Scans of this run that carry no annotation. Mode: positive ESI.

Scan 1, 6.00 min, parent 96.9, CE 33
96.9	28
95.9	100

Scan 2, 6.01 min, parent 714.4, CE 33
696.5	100
534.6	18

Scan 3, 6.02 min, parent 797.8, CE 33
520.5	22
519.6	100

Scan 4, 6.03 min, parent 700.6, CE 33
683.5	53
682.7	28
681.5	43
641.8	11
519.6	23
518.8	18
517.6	14
447.2	7
430.5	12
429.4	100
385.1	8
375.3	9
357.4	86
269.2	13

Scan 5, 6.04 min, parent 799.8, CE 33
521.5	18
520.5	100
519.5	62

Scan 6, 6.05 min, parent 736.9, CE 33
719.8	9
718.8	30
575.8	9
574.7	28
557.7	8
556.6	26
510.4	14
492.5	7
483.5	22
482.4	100
449.6	9

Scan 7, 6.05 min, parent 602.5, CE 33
585.7	100
567.6	23
493.7	6
335.4	14
309.5	4
307.4	10

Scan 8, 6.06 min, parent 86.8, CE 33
86.9	100
85.9	5

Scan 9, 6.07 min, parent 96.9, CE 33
96.9	23
95.9	100

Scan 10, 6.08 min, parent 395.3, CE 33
264.9	24
264.2	6
152.9	100

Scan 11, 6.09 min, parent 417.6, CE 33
415.3	6
403.5	7
402.4	11
401.3	10
400.7	8
399.5	21
398.5	8
390.9	6
389.5	6
385.4	6
384.5	6
371.3	5
306.3	17
305.4	100

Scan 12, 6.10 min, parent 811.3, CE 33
417.3	100

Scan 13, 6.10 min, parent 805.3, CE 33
788.7	27
787.9	44
786.0	33
736.7	100
661.6	21
550.8	30
549.5	35
547.7	21
536.5	21
524.5	22
521.8	23
509.6	22
497.5	27
491.7	24

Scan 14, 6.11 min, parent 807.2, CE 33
791.0	40
764.0	100
760.4	61
738.1	48
665.9	42
645.4	100
627.6	58
609.7	99
559.7	46
552.2	75
523.0	66
498.6	60
497.4	51
483.6	46

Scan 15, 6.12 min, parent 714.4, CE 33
696.8	100
696.1	11
534.6	20

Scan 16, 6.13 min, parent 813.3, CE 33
418.5	21
417.4	100

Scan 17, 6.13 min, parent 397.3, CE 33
266.0	34
265.2	27
264.5	7
154.9	5
153.9	51
153.0	100

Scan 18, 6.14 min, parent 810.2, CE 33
791.5	9
774.6	11
773.5	38
756.8	8
755.7	15
629.5	22
612.7	40
611.7	100
418.4	8
417.4	13
416.4	10
414.3	12
351.4	9
335.4	11

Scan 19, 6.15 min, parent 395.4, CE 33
265.0	26
264.2	6
152.9	100
152.0	4

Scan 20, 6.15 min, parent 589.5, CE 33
531.4	6
530.4	50
529.4	100
513.4	6

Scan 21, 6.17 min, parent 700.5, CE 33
683.5	100
682.6	39
681.5	19
680.8	7
430.4	5
429.2	28
357.4	11

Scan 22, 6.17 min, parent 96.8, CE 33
96.9	37
95.9	100

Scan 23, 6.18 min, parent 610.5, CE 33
593.5	12
592.5	100
575.8	12
574.6	48
573.9	4
355.2	20
337.5	6
336.5	28
335.4	19
314.4	23
313.3	32
262.1	7
261.2	8

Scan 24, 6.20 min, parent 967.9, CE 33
805.8	8
688.7	12
687.6	43
684.6	27
683.5	100
521.6	8

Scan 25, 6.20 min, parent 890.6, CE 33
871.8	16
870.8	22
855.9	57
854.8	100
853.8	96
611.5	15
610.5	23
609.5	13
608.8	12
594.5	16
593.5	14
591.6	17
284.2	9
283.2	35

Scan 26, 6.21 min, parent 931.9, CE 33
769.6	9
682.6	15
681.6	48
654.6	26
653.6	100
491.4	7

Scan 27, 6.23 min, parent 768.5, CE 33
733.6	5
589.7	100
571.6	29
337.5	7
309.4	4

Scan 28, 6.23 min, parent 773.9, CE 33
522.6	9
521.6	44
520.6	8
519.5	34
496.5	6
495.5	23
494.4	22
493.5	100

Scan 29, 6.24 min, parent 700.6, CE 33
683.4	100
681.5	8
430.3	6
429.4	31
357.2	13

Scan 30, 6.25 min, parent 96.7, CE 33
96.8	26
95.9	100

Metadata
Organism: Nicotiana tabacum
Material: leaf
Method: LC-MS positive ion mode, Thermo LTQ
Strain: White Burley
Dataset: M-CMV infected Nicotiana tabacum
Accession: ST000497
